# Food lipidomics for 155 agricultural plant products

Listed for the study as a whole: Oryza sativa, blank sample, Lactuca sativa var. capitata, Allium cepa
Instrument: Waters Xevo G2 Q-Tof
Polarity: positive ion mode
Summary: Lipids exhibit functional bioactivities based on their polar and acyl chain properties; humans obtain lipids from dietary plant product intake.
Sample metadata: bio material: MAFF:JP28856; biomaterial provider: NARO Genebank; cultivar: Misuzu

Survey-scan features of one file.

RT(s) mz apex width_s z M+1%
93 255.193 6.5e2 4 - -
93 237.190 6.2e2 1 - -
93 197.118 9.6e2 5 - -
93 199.098 8.4e2 6 - -
93 211.096 8.2e2 16 - -
93 171.149 1.3e3 16 - -
93 165.093 1.1e3 2 - -
93 344.229 6.9e2 1 - -
93 185.079 6.1e2 3 - -
94 244.153 1.1e3 5 - -
94 179.108 9.6e2 6 - -
94 199.170 9.4e2 7 - -
94 213.113 1.1e3 7 - -
94 170.127 1.3e3 4 - -
94 119.090 1.1e3 8 - -
94 188.956 1.0e3 2 - -
94 195.134 8.4e2 2 - -
94 299.264 8.4e2 3 - -
94 253.178 6.2e2 4 - -
94 279.237 6.0e2 4 - -
95 167.107 1.2e3 2 - -
95 269.174 8.1e2 6 - -
95 255.116 6.5e2 2 - -
95 197.153 5.9e2 4 - -
95 267.155 1.0e3 6 - -
95 141.092 8.0e2 19 - -
95 129.100 6.9e2 4 - -
95 267.231 6.0e2 8 - -
96 241.149 1.2e3 2 - -
96 253.144 1.1e3 7 - -
96 157.084 1.0e3 12 - -
96 283.152 7.7e2 2 - -
96 243.125 7.4e2 13 - -
96 223.133 7.2e2 14 - -
96 181.124 6.8e2 5 - -
96 127.110 6.2e2 4 - -
96 150.029 5.7e2 4 - -
96 260.146 1.1e3 4 - -
96 246.168 9.3e2 4 - -
96 139.048 9.3e2 7 - -
97 195.133 1.1e3 3 - -
97 181.086 9.2e2 2 - -
97 251.189 7.9e2 5 - -
97 299.258 6.9e2 16 - -
97 302.203 6.5e2 2 - -
97 265.137 5.8e2 4 - -
98 280.161 1.1e3 9 - -
98 275.255 7.6e2 6 - -
98 181.120 6.6e2 3 - -
98 318.196 6.1e2 7 - -
98 281.248 1.4e3 5 - -
98 213.151 1.4e3 7 - -
98 195.121 8.7e2 2 - -
98 193.145 7.3e2 1 - -
98 201.114 1.0e3 14 - -
98 573.298 9.8e2 4 - -
98 269.135 9.2e2 7 - -
98 129.103 8.2e2 6 - -
98 271.151 7.8e2 6 - -
98 185.080 6.7e2 6 - -
98 255.231 6.6e2 4 - -
98 272.153 6.0e2 8 - -
99 555.293 9.1e2 4 - -
99 209.116 8.9e2 4 - -
99 244.156 8.7e2 9 - -
99 211.103 7.4e2 5 - -
99 187.099 7.1e2 4 - -
99 303.229 6.7e2 3 - -
99 183.139 6.4e2 11 - -
99 218.137 6.2e2 6 - -
100 229.144 1.5e3 37 - -
100 123.079 8.9e2 5 - -
100 225.122 6.7e2 6 - -
101 211.131 1.9e3 10 - -
101 523.359 1.2e3 4 - -
101 227.200 7.7e2 4 - -
101 101.063 6.6e2 4 - -
101 199.096 6.5e2 9 - -
101 628.335 6.3e2 4 - -
101 324.289 1.2e3 4 - -
101 239.127 9.9e2 21 - -
101 253.144 8.3e2 6 - -
101 257.183 5.6e2 4 - -
102 127.075 7.0e2 10 - -
102 288.187 6.9e2 4 - -
102 190.956 1.2e3 5 - -
102 251.166 6.9e2 4 - -
102 521.263 6.1e2 5 - -
103 482.407 8.8e2 3 - -
103 558.282 7.8e2 3 - -
103 195.138 7.1e2 9 - -
103 225.147 5.8e2 14 - -
103 255.124 5.7e2 3 - -
103 141.093 1.1e3 12 - -
103 101.060 7.9e2 3 - -
103 137.097 6.9e2 8 - -
103 187.132 6.0e2 6 - -
104 274.164 1.0e3 7 - -
104 207.156 7.7e2 3 - -
104 209.121 6.7e2 3 - -
104 290.196 6.3e2 6 - -
104 199.169 8.6e2 6 - -
104 211.092 6.8e2 6 - -
104 273.162 6.6e2 3 - -
104 538.342 5.6e2 3 - -
105 115.077 8.3e2 12 - -
105 245.138 8.2e2 4 - -
105 275.259 7.3e2 5 - -
106 256.162 8.0e2 3 - -
106 139.078 6.4e2 5 - -
106 627.334 1.6e3 5 1 44
106 279.234 1.2e3 5 - -
106 283.153 8.1e2 4 - -
106 241.219 7.4e2 2 - -
107 279.230 1.5e3 4 - -
107 283.260 7.9e2 3 - -
107 501.272 6.4e2 3 - -
107 228.198 1.9e3 6 - -
107 171.142 1.8e3 2 - -
107 227.200 8.4e2 5 - -
107 169.123 7.0e2 5 - -
107 187.093 6.5e2 7 - -
107 151.094 5.6e2 5 - -
107 213.146 8.7e2 2 - -
107 304.174 8.2e2 7 - -
107 109.101 6.8e2 5 - -
107 253.148 6.3e2 5 - -
107 155.108 1.4e3 22 - -
107 157.087 1.3e3 14 - -
107 623.376 9.2e2 7 - -
107 167.103 9.0e2 4 - -
107 526.428 8.5e2 5 - -
107 144.988 8.0e2 2 - -
107 237.150 7.1e2 5 - -
107 269.175 7.0e2 5 - -
108 253.180 6.4e2 9 - -
108 328.280 5.8e2 4 - -
108 171.149 1.1e3 8 - -
108 119.090 1.1e3 1 - -
108 171.104 9.3e2 10 - -
108 403.229 8.6e2 3 - -
108 185.116 8.4e2 3 - -
108 255.230 7.7e2 6 - -
108 318.191 7.6e2 13 - -
108 255.197 6.5e2 2 - -
108 139.110 6.1e2 2 - -
108 271.154 8.1e2 5 - -
108 218.139 7.6e2 1 - -
108 257.137 7.1e2 3 - -
108 151.102 6.1e2 1 - -
108 614.476 5.9e2 6 - -
108 229.107 5.7e2 4 - -
108 153.092 9.9e2 3 - -
108 280.163 8.0e2 8 - -
108 187.094 7.0e2 2 - -
108 173.116 6.9e2 1 - -
109 288.176 9.7e2 3 - -
109 246.172 8.9e2 6 - -
109 195.137 8.9e2 5 - -
109 125.099 6.8e2 2 - -
109 297.242 1.9e3 6 - -
109 322.271 1.3e3 2 - -
109 195.133 1.1e3 4 - -
109 225.112 9.6e2 9 - -
109 253.142 1.2e3 3 - -
109 246.136 8.5e2 2 - -
109 241.145 8.5e2 9 - -
109 185.121 7.4e2 2 - -
109 239.164 7.5e2 3 - -
109 256.158 7.2e2 2 - -
109 271.191 6.6e2 5 - -
109 243.126 6.6e2 3 - -
109 195.103 5.9e2 3 - -
110 213.114 1.3e3 2 - -
110 181.122 8.5e2 1 - -
110 137.096 8.1e2 8 - -
110 163.131 7.7e2 2 - -
110 322.275 1.3e3 2 - -
110 269.173 9.3e2 2 - -
110 199.170 8.9e2 3 - -
110 283.144 6.1e2 2 - -
110 260.150 1.3e3 8 - -
110 190.960 1.2e3 5 - -
110 167.108 9.5e2 4 - -
110 262.164 7.3e2 6 - -
110 179.108 6.8e2 11 - -
110 169.122 5.9e2 2 - -
110 182.190 5.5e2 3 - -
110 244.156 8.9e2 2 - -
110 217.111 8.9e2 3 - -
110 275.257 8.7e2 8 - -
110 187.098 7.8e2 17 - -
110 181.083 6.1e2 9 - -
111 209.118 9.3e2 3 - -
111 267.232 7.4e2 9 - -
111 246.167 6.8e2 2 - -
111 255.234 6.5e2 4 - -
111 487.291 1.9e3 1 1 29
111 197.155 1.0e3 12 - -
111 267.157 8.7e2 4 - -
111 454.286 7.9e2 4 - -
112 288.180 1.2e3 12 - -
112 213.110 1.2e3 10 - -
112 213.151 8.1e2 4 - -
112 165.092 5.7e2 15 - -
112 627.327 1.2e3 2 - -
112 225.115 9.4e2 7 - -
112 274.170 8.0e2 4 - -
112 509.280 7.2e2 2 - -
112 235.135 7.2e2 3 - -
112 245.142 6.5e2 6 - -
112 225.147 6.0e2 3 - -
113 280.167 8.7e2 4 - -
113 241.141 8.3e2 5 - -
113 468.383 6.7e2 3 - -
113 183.136 6.6e2 5 - -
113 267.122 5.9e2 7 - -
113 190.957 1.5e3 16 - -
113 211.098 8.6e2 4 - -
113 257.209 5.9e2 3 - -
113 123.115 5.8e2 5 - -
114 253.148 1.1e3 3 - -
114 519.325 6.8e2 4 - -
114 185.083 6.6e2 5 - -
114 256.162 6.3e2 7 - -
114 269.180 6.1e2 3 - -
114 407.247 5.6e2 5 - -
114 300.183 8.9e2 4 - -
114 111.088 6.4e2 3 - -
114 193.146 6.0e2 9 - -
115 255.157 1.2e3 7 - -
115 197.119 8.7e2 10 - -
115 424.362 7.5e2 3 - -
115 658.516 5.9e2 5 - -
115 185.118 9.1e2 6 - -
115 253.180 7.6e2 6 - -
115 271.184 6.4e2 2 - -
116 260.146 1.5e3 5 - -
116 201.112 1.1e3 4 - -
116 251.181 1.0e3 7 - -
116 269.137 7.4e2 4 - -
116 151.092 6.8e2 5 - -
116 194.114 5.6e2 4 - -
116 228.197 1.6e3 10 - -
116 225.111 1.0e3 9 - -
116 318.187 9.0e2 10 - -
116 244.161 8.4e2 6 - -
116 171.141 7.2e2 3 - -
116 251.163 6.5e2 11 - -
117 311.294 2.0e3 33 1 22
117 237.150 8.9e2 7 - -
117 121.104 8.5e2 2 - -
117 223.133 6.6e2 12 - -
117 198.155 6.4e2 3 - -
117 181.126 6.4e2 4 - -
118 476.275 1.9e3 3 - -
118 438.375 7.9e2 10 - -
118 179.103 7.8e2 3 - -
118 265.216 7.5e2 5 - -
118 455.303 1.9e3 3 - -
118 115.074 8.4e2 2 - -
118 614.480 7.2e2 9 - -
118 243.118 6.0e2 5 - -
118 311.160 7.8e2 1 - -
118 241.144 7.3e2 7 - -
119 262.166 8.1e2 2 - -
119 139.114 6.8e2 7 - -
119 121.124 5.9e2 9 - -
119 155.107 1.3e3 17 - -
119 195.135 1.1e3 8 - -
119 195.099 8.7e2 3 - -
119 134.118 6.1e2 4 - -
119 270.172 5.9e2 1 - -
119 111.079 5.7e2 5 - -
119 603.339 1.1e3 1 - -
119 285.168 8.6e2 4 - -
119 598.381 7.7e2 8 - -
119 271.155 7.2e2 4 - -
119 199.172 7.1e2 2 - -
119 193.126 7.0e2 5 - -
119 280.162 6.8e2 5 - -
119 255.121 6.7e2 8 - -
120 279.232 1.2e3 3 - -
120 167.106 1.1e3 13 - -
120 524.368 7.5e2 4 - -
120 185.084 6.7e2 5 - -
120 130.159 5.8e2 1 - -
120 211.136 1.5e3 3 - -
120 281.243 9.8e2 7 - -
120 195.123 8.7e2 4 - -
120 269.176 8.3e2 9 - -
120 544.333 7.8e2 4 - -
120 497.345 7.2e2 2 - -
120 570.464 5.8e2 5 - -
120 239.200 9.8e2 7 - -
120 258.139 7.6e2 2 - -
120 225.149 6.5e2 6 - -
121 211.096 9.2e2 5 - -
121 173.079 6.5e2 4 - -
121 215.130 6.3e2 7 - -
121 251.129 5.9e2 5 - -
121 188.954 1.4e3 3 - -
121 302.200 7.5e2 3 - -
121 241.104 6.8e2 4 - -
122 267.148 1.0e3 3 - -
122 262.166 7.5e2 3 - -
123 146.979 1.0e3 7 - -
123 283.151 8.5e2 3 - -
123 237.179 6.1e2 4 - -
123 155.103 8.9e2 4 - -
123 272.150 5.6e2 4 - -
123 391.281 9.2e2 4 - -
123 171.097 8.3e2 5 - -
123 291.109 8.2e2 3 - -
123 392.285 7.7e2 3 - -
123 389.261 6.9e2 3 - -
123 305.246 6.5e2 3 - -
123 163.132 5.8e2 1 - -
124 269.246 1.4e3 6 - -
124 260.149 1.1e3 9 - -
124 171.103 9.6e2 6 - -
124 482.406 6.9e2 5 - -
124 225.194 6.7e2 2 - -
124 271.151 6.6e2 5 - -
124 375.248 6.1e2 2 - -
124 458.159 5.8e2 2 - -
124 127.074 9.4e2 1 - -
124 129.103 9.3e2 13 - -
124 239.128 8.8e2 3 - -
124 570.458 7.5e2 1 - -
124 111.081 7.0e2 6 - -
124 197.158 6.1e2 3 - -
124 151.112 5.8e2 2 - -
124 187.101 1.1e3 2 - -
124 201.109 8.7e2 6 - -
124 480.305 1.5e3 4 - -
124 288.182 1.2e3 14 - -
124 213.113 1.1e3 6 - -
124 179.106 6.3e2 6 - -
125 217.089 1.9e3 3 - -
125 171.102 1.1e3 7 - -
125 223.130 7.1e2 2 - -
125 227.203 7.1e2 2 - -
125 139.077 6.7e2 5 - -
125 255.161 1.3e3 10 - -
125 675.442 1.1e3 6 - -
125 255.227 7.1e2 5 - -
125 239.164 6.9e2 3 - -
125 307.139 6.4e2 2 - -
125 139.080 6.2e2 3 - -
125 311.193 6.1e2 2 - -
125 190.958 1.3e3 3 - -
125 253.143 1.0e3 11 - -
125 197.114 9.9e2 4 - -
125 283.261 9.0e2 5 - -
125 438.386 7.7e2 2 - -
125 257.140 5.6e2 3 - -
125 260.146 1.3e3 3 - -
125 239.197 8.7e2 2 - -
125 405.261 6.9e2 6 - -
125 271.189 6.3e2 2 - -
125 255.170 5.9e2 4 - -
125 283.153 5.9e2 2 - -
126 229.144 1.3e3 13 - -
126 262.169 9.7e2 2 - -
126 281.142 8.6e2 1 - -
126 199.171 6.8e2 13 - -
126 281.248 8.6e2 4 - -
126 169.125 6.6e2 6 - -
126 209.076 6.1e2 2 - -
126 127.113 5.8e2 7 - -
127 269.250 1.1e3 4 - -
127 211.095 1.1e3 4 - -
127 312.363 7.8e2 3 - -
127 167.107 1.3e3 13 - -
127 391.281 9.9e2 5 - -
127 253.174 8.7e2 1 - -
127 270.247 7.3e2 1 - -
127 213.149 8.6e2 21 - -
127 211.100 7.7e2 6 - -
127 438.380 6.5e2 4 - -
127 237.151 5.8e2 2 - -
127 318.188 5.7e2 3 - -
127 830.545 5.6e2 5 - -
128 311.298 1.5e3 3 - -
128 139.075 8.3e2 7 - -
128 274.165 6.6e2 7 - -
128 496.341 5.6e2 6 - -
128 225.116 6.7e2 2 - -
128 251.189 6.6e2 3 - -
128 195.138 6.2e2 8 - -
128 223.132 6.1e2 9 - -
128 228.196 2.1e3 21 - -
128 346.274 1.2e3 4 - -
128 209.117 1.1e3 18 - -
128 195.102 9.5e2 3 - -
128 197.118 9.4e2 4 - -
128 227.204 7.9e2 11 - -
129 352.283 8.2e2 4 - -
129 245.153 7.4e2 5 - -
